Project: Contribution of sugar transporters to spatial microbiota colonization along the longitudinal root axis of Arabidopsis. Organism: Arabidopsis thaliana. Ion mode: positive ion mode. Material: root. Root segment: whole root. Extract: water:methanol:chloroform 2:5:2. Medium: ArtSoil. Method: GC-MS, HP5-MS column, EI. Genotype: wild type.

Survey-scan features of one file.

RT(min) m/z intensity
18.13 205.101 9.9e3
18.13 91.053 7.8e3
18.15 387.139 7.4e3
18.15 315.100 3.2e3
18.16 299.068 7.6e3
18.25 117.036 6.0e3
18.25 369.314 4.1e3
18.29 191.090 7.6e3
18.29 331.154 7.4e3
18.29 262.126 3.6e3
18.29 217.102 1.6e4
18.29 319.155 5.0e3
18.29 307.154 4.1e3
18.29 205.103 3.2e3
18.34 103.055 4.5e3
18.34 217.102 1.3e4
18.34 331.154 6.3e3
18.34 319.153 4.1e3
18.34 307.153 3.4e3
18.37 204.098 1.6e4
18.37 182.074 5.1e3
18.37 169.066 5.0e3
18.37 361.164 7.2e3
18.41 197.062 4.1e3
18.41 331.153 4.7e3
18.43 221.083 3.5e3
18.43 749.276 5.1e3
18.43 432.195 4.5e3
18.43 343.153 4.3e3
18.43 133.045 3.6e3
18.43 133.013 3.4e3
18.43 389.126 1.5e4
18.43 191.090 9.4e3
18.43 433.201 4.6e3
18.43 305.139 3.9e3
18.43 246.108 3.6e3
18.45 78.025 4.7e3
18.46 217.103 2.1e4
18.46 105.032 1.2e4
18.46 218.106 5.9e3
18.52 221.082 1.2e4
18.52 295.099 5.7e3
18.52 369.118 4.8e3
18.53 204.097 6.9e3
18.65 217.098 7.3e3
18.65 217.096 6.5e3
18.65 520.220 4.7e3
18.66 430.172 7.6e3
18.66 360.145 4.9e3
18.66 401.170 3.1e3
18.70 318.146 3.8e3
18.72 217.094 5.6e3
18.77 165.126 4.5e3
18.84 361.165 9.1e3
18.84 205.100 3.3e3
18.85 166.067 1.1e4
18.86 78.029 4.9e3
18.92 149.053 7.3e3
18.92 103.055 5.6e3
18.92 129.070 5.3e3
18.92 97.100 5.0e3
18.92 83.084 4.2e3
18.92 93.036 3.9e3
18.92 401.376 3.8e3
18.92 245.134 3.6e3
18.92 111.115 3.4e3
18.92 89.040 3.2e3
18.93 217.102 2.3e4
18.93 273.130 1.3e4
18.93 363.178 1.1e4
18.93 191.089 9.1e3
18.93 117.071 8.5e3
18.93 157.066 7.5e3
18.93 319.154 6.8e3
18.93 257.100 5.1e3
18.93 69.068 4.6e3
18.93 155.086 3.8e3
18.93 183.081 3.6e3
18.93 231.118 3.4e3
18.95 78.033 5.8e3
18.99 172.113 2.7e4
18.99 169.066 1.3e4
18.99 84.080 1.1e4
18.99 243.119 1.1e4
18.99 129.070 1.0e4
18.99 271.115 1.0e4
18.99 191.089 8.3e3
18.99 319.154 7.2e3
18.99 189.074 6.6e3
18.99 129.036 6.5e3
18.99 200.107 5.4e3
18.99 133.013 4.9e3
18.99 100.074 4.8e3
18.99 331.152 4.2e3
18.99 157.067 4.1e3
18.99 82.065 4.1e3
18.99 289.148 3.9e3
18.99 103.055 5.8e3
18.99 117.035 4.8e3
18.99 184.076 3.3e3
18.99 229.104 3.3e3
18.99 305.137 3.2e3
19.00 205.100 5.4e3
19.01 133.045 5.2e3
19.01 299.067 3.1e3
19.01 415.033 2.5e4
19.01 267.000 2.0e4
19.01 149.053 1.8e4
19.01 326.968 1.6e4
19.01 369.119 1.6e4
19.01 324.986 1.3e4
19.01 208.032 1.1e4
19.01 265.024 9.6e3
19.01 399.003 9.4e3
19.01 460.952 8.5e3
19.01 209.027 7.2e3
19.01 279.069 7.1e3
19.01 339.037 6.6e3
19.01 131.035 6.4e3
19.01 489.055 6.3e3
19.01 268.000 6.2e3
19.01 579.120 6.0e3
19.01 205.051 5.7e3
19.01 458.970 5.3e3
19.01 327.967 5.1e3
19.01 268.995 4.4e3
19.01 131.068 4.4e3
19.01 248.987 3.7e3
19.01 328.964 3.6e3
19.01 225.045 3.3e3
19.01 400.984 2.1e4
19.01 577.122 1.2e4
19.01 578.122 7.9e3
19.01 475.001 7.6e3
19.01 534.970 5.5e3
19.01 359.063 4.9e3
19.01 413.052 4.2e3
19.01 507.100 4.0e3
19.01 145.084 3.8e3
19.01 191.022 3.6e3
19.02 78.031 5.0e3
19.16 361.164 8.2e3
19.16 191.089 3.5e3
19.16 169.067 3.2e3
19.17 217.099 1.2e4
19.17 204.097 1.1e4
19.17 183.081 5.2e3
19.17 205.101 3.1e3
19.17 331.153 6.6e3
19.17 218.102 3.2e3
19.22 371.293 1.0e4
19.22 217.087 8.2e3
19.22 450.204 3.3e3
19.34 217.095 7.8e3
19.34 361.164 7.1e3
19.34 267.081 3.7e3
19.35 254.112 3.2e3
19.40 369.117 3.6e3
19.40 221.082 9.1e3
19.40 295.099 4.6e3
19.47 117.035 2.2e4
19.47 397.345 1.3e4
19.47 129.036 1.0e4
19.47 204.097 6.9e3
19.47 412.369 4.1e3
19.47 145.066 3.1e3
19.47 217.097 8.0e3
19.60 217.089 5.8e3
19.64 217.093 5.7e3
19.77 217.091 5.8e3
19.84 360.157 2.2e4
19.84 85.041 1.5e4
19.84 111.056 1.2e4
19.84 97.030 1.2e4
19.84 391.174 7.5e3
19.84 269.102 6.1e3
19.84 285.123 5.7e3
19.84 394.175 5.6e3
19.84 217.560 5.5e3
19.84 88.033 4.9e3
19.84 395.179 4.4e3
19.84 329.130 4.2e3
19.84 264.106 3.6e3
19.84 680.320 3.6e3
19.84 162.078 3.4e3
19.84 351.150 3.4e3
19.84 168.053 3.2e3
19.84 193.212 3.1e3
19.84 175.052 3.1e4
19.84 289.122 3.0e4
19.84 304.147 2.9e4
19.84 228.125 2.9e4
19.84 242.109 2.9e4
19.84 156.074 2.8e4
19.84 145.064 2.7e4
19.84 256.092 2.6e4
19.84 116.030 2.5e4
19.84 72.038 2.5e4
19.84 91.056 2.4e4
19.84 275.112 2.4e4
19.84 76.030 2.3e4
19.84 265.106 2.3e4
19.84 140.063 2.2e4
19.84 367.160 2.2e4
19.84 377.160 2.2e4
19.84 99.025 2.1e4
19.84 101.004 2.1e4
19.84 239.058 2.0e4
19.84 433.201 1.9e4
19.84 167.056 1.9e4
19.84 202.088 1.9e4
19.84 83.046 1.9e4
19.84 359.148 1.8e4
19.84 277.143 1.8e4
19.84 375.171 1.8e4
19.84 77.024 1.8e4
19.84 83.013 1.7e4
19.84 481.224 1.7e4
19.84 467.210 1.7e4
19.84 335.152 1.5e4
19.84 154.075 1.5e4
19.84 61.011 1.4e4
19.84 187.075 1.4e4
19.84 132.041 1.4e4
19.84 379.160 1.4e4
19.84 102.047 1.4e4
19.84 381.172 1.3e4
19.84 118.997 1.3e4
19.84 378.164 1.3e4
19.84 263.106 1.2e4
19.84 182.071 1.2e4
19.84 270.108 1.2e4
19.84 125.041 1.2e4
19.84 393.173 1.1e4
19.84 449.199 1.1e4
19.84 114.046 1.1e4
19.84 67.053 1.1e4
19.84 343.151 1.1e4
19.84 87.025 1.0e4
19.84 301.126 9.6e3
19.84 310.124 9.5e3
19.84 287.111 9.4e3
19.84 376.170 8.8e3
19.84 87.060 8.7e3
19.84 225.054 8.5e3
19.84 99.056 8.4e3
19.84 284.121 8.3e3
19.84 128.059 8.2e3
19.84 565.264 8.2e3
19.84 213.077 8.1e3
19.84 323.151 8.1e3
19.84 433.082 7.9e3
19.84 211.076 7.8e3
19.84 391.172 7.5e3
19.84 73.330 7.5e3
19.84 443.190 7.3e3
19.84 288.117 6.8e3
19.84 197.065 6.7e3
19.84 78.034 6.6e3
19.84 269.100 6.6e3
19.84 380.163 6.4e3
19.84 382.173 6.4e3
19.84 67.017 6.4e3
19.84 421.196 6.3e3
19.84 60.031 6.3e3
19.84 280.116 6.2e3
19.84 374.339 5.9e3
19.84 71.020 5.2e3
19.84 344.152 5.1e3
19.84 65.038 5.0e3
19.84 417.156 5.0e3
19.84 95.045 4.9e3
19.84 525.233 4.9e3
19.84 374.402 4.8e3
19.84 146.063 4.7e3
19.84 165.079 4.6e3
19.84 311.120 4.6e3
19.84 336.152 4.6e3
19.84 383.167 4.5e3
19.84 475.213 4.4e3
19.84 407.176 4.4e3
19.84 517.213 4.2e3
19.84 330.144 4.2e3
19.84 406.173 4.1e3
19.84 635.265 4.0e3
19.84 166.053 3.8e3
19.84 422.199 3.7e3
19.84 723.306 3.6e3
19.84 266.027 3.6e3
19.84 66.021 3.4e3
19.84 387.147 3.4e3
19.84 507.204 3.2e3
19.85 267.000 2.6e4
19.85 115.050 1.9e4
19.85 161.078 1.6e4
19.85 370.120 1.4e4
19.85 296.105 1.3e4
19.85 399.004 1.1e4
19.85 577.122 1.1e4
19.85 371.123 1.1e4
19.85 460.952 1.0e4
19.85 368.159 1.0e4
19.85 297.102 1.0e4
19.85 278.129 9.1e3
19.85 339.039 8.9e3
19.85 489.055 8.6e3
19.85 475.002 8.6e3
19.85 405.167 7.5e3
19.85 224.081 7.5e3
19.85 359.062 7.4e3
19.85 578.122 6.9e3
19.85 284.047 6.2e3
19.85 315.123 6.1e3
19.85 413.054 6.1e3
19.85 325.987 6.0e3
19.85 400.005 5.5e3
19.85 579.120 5.4e3
19.85 461.952 5.3e3
19.85 126.045 4.9e3
19.85 476.002 4.7e3
19.85 473.023 3.9e3
19.85 82.073 3.9e3
19.85 462.951 3.7e3
19.85 100.031 3.6e3
19.85 532.990 3.6e3
19.85 477.004 3.6e3
19.85 327.112 3.6e3
19.85 299.082 3.6e3
19.85 559.236 3.3e3
19.85 415.035 2.8e4
19.85 400.984 2.6e4
19.85 208.033 2.1e4
19.85 326.970 2.0e4
19.85 324.987 1.6e4
19.85 265.025 1.1e4
19.85 458.971 7.1e3
19.85 534.971 6.3e3
19.85 253.014 5.9e3
19.85 651.141 5.6e3
19.85 248.989 5.0e3
19.85 384.964 4.1e3
19.85 353.089 3.8e3
19.85 487.071 3.8e3
19.89 284.122 1.3e4
19.89 285.121 3.5e3
19.99 169.066 3.1e3
20.04 129.035 3.4e3
20.04 117.035 3.8e3
20.19 78.035 5.6e3
20.20 133.017 3.5e3
20.22 295.098 3.8e3
20.22 209.028 3.3e3
20.23 221.082 8.8e3
20.23 295.100 4.1e3
20.32 327.028 3.2e3
20.33 356.160 4.8e3
20.34 399.324 3.2e3
20.35 327.019 3.2e3
20.40 209.029 3.6e3
20.40 327.024 3.2e3
20.41 242.094 6.9e3
20.41 314.132 5.7e3
20.42 78.037 6.7e3
20.43 348.155 6.6e3
20.43 217.093 1.0e4
20.44 282.049 3.7e3
20.44 327.019 3.3e3
20.46 185.115 1.1e4
20.46 189.073 5.6e3
20.46 229.105 3.4e3
20.46 71.084 3.3e3
20.46 169.066 2.6e4
20.46 271.114 2.2e4
20.46 243.119 1.9e4
20.46 331.153 1.5e4
20.46 129.069 1.1e4
20.46 319.153 9.6e3
20.46 129.035 8.7e3
20.46 103.055 7.8e3
20.46 205.100 7.3e3
20.46 133.012 5.8e3
20.46 189.075 5.7e3
20.46 117.036 5.5e3
20.46 332.155 5.5e3
20.46 155.082 4.1e3
20.47 204.097 2.2e4
20.47 305.137 3.9e3
20.47 157.066 3.5e3
20.47 133.044 3.5e3
20.47 245.108 3.5e3
20.52 190.999 3.8e3
20.55 494.216 8.8e3
20.55 169.066 7.2e3
20.55 189.073 3.5e3
20.55 217.101 2.7e4
20.55 271.113 5.3e3
20.55 243.118 5.1e3
20.55 333.135 4.1e3
20.55 451.207 3.1e3
20.60 361.163 1.7e4
